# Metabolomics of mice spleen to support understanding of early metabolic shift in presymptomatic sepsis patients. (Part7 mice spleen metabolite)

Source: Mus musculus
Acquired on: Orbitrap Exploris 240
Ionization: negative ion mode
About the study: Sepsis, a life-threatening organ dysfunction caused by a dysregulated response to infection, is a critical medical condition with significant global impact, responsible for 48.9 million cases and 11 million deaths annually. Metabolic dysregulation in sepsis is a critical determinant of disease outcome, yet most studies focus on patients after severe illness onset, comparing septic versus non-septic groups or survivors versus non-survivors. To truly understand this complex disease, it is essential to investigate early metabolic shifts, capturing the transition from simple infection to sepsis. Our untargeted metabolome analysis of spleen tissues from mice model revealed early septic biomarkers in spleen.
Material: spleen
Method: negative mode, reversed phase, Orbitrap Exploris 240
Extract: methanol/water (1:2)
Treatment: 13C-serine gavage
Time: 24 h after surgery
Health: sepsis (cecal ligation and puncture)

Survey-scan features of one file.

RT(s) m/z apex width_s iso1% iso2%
389 343.096 1.4e5 3 - -
389 357.214 1.3e5 5 - -
389 586.266 1.0e5 3 - -
389 427.220 8.9e4 3 - -
389 818.979 6.3e4 3 - -
389 890.978 4.3e5 3 100 -
389 576.344 3.0e5 3 - -
389 378.065 2.2e5 3 - -
389 368.142 1.5e5 3 - -
389 395.161 1.5e5 2 - -
389 486.257 1.4e5 3 28 -
389 780.364 9.4e4 4 - -
389 348.158 8.8e4 6 - -
389 562.300 8.8e4 3 - -
389 666.339 8.0e4 2 - -
389 731.395 7.1e4 3 - -
389 586.781 6.6e4 3 - -
390 523.263 5.5e5 2 - -
390 505.307 4.3e5 2 - -
390 375.121 4.1e5 3 - -
390 594.301 3.7e5 3 - -
390 396.022 3.7e5 3 - -
390 456.294 3.5e5 3 22 -
390 686.830 2.5e5 3 83 -
390 361.053 1.5e5 2 - -
390 730.353 1.3e5 3 85 -
390 292.130 6.3e4 3 - -
391 419.197 3.8e5 3 - -
391 371.266 1.7e5 3 - -
391 897.987 1.3e5 3 93 -
391 507.320 1.2e5 3 - -
391 647.381 1.1e5 3 - -
391 271.166 1.0e5 5 - -
391 790.885 7.0e4 3 - -
391 318.148 6.7e4 7 - -
391 499.239 5.4e5 3 20 -
391 286.177 4.8e5 3 - -
391 307.130 4.7e5 3 14 -
391 421.223 3.0e5 3 22 32
391 318.110 3.0e5 3 - -
391 616.177 2.9e5 3 - -
391 596.313 2.4e5 3 32 -
391 353.036 2.1e5 3 - -
391 448.242 1.7e5 3 - -
391 399.273 1.7e5 3 - -
391 550.325 1.7e5 3 - -
391 388.005 1.7e5 3 - -
391 404.068 1.6e5 3 - -
391 431.251 1.1e5 3 - -
391 406.067 1.1e5 3 - -
391 390.002 9.6e4 3 - -
391 431.053 9.5e4 3 - -
391 508.996 8.8e4 3 - -
391 355.033 8.3e4 3 - -
391 300.099 7.5e4 3 - -
391 391.009 7.2e4 3 - -
391 476.050 6.4e4 3 - -
392 377.133 4.5e5 3 - -
392 230.997 3.9e5 3 6 -
392 363.065 3.8e5 3 17 30
392 443.251 3.8e5 3 - -
392 362.172 3.6e5 22 18 -
392 626.205 3.5e5 3 - -
392 564.341 3.1e5 3 - -
392 331.128 2.7e5 3 - -
392 651.303 2.3e5 3 93 -
392 608.367 2.0e5 3 - -
392 878.452 1.9e5 3 82 -
392 722.832 1.8e5 3 69 -
392 513.305 1.7e5 3 - -
392 399.115 1.4e5 3 - -
392 389.013 1.3e5 3 - -
392 816.427 1.2e5 3 - -
392 362.057 9.1e4 3 - -
392 301.196 8.1e4 2 - -
392 390.170 7.1e4 3 - -
392 855.427 6.5e4 3 - -
392 449.204 4.6e5 6 32 -
392 916.460 4.1e5 3 149 -
392 440.035 1.6e5 3 - -
392 760.426 1.3e5 3 47 -
392 695.303 1.2e5 3 - -
392 358.198 1.1e5 3 - -
392 409.105 1.1e5 3 - -
392 528.230 1.0e5 3 - -
392 414.236 9.4e4 3 - -
392 430.006 8.2e4 3 - -
392 621.293 7.6e4 3 - -
393 343.199 5.2e5 3 14 -
393 867.923 2.3e5 3 87 -
393 594.351 1.4e5 3 - -
393 785.898 1.3e5 3 94 -
393 483.237 1.2e5 3 - -
393 583.346 1.2e5 3 - -
393 345.157 1.1e5 3 - -
393 457.192 1.1e5 3 - -
393 821.381 8.3e4 3 - -
393 406.197 6.1e4 3 - -
394 573.764 1.7e5 3 - -
394 366.180 5.2e5 3 16 30
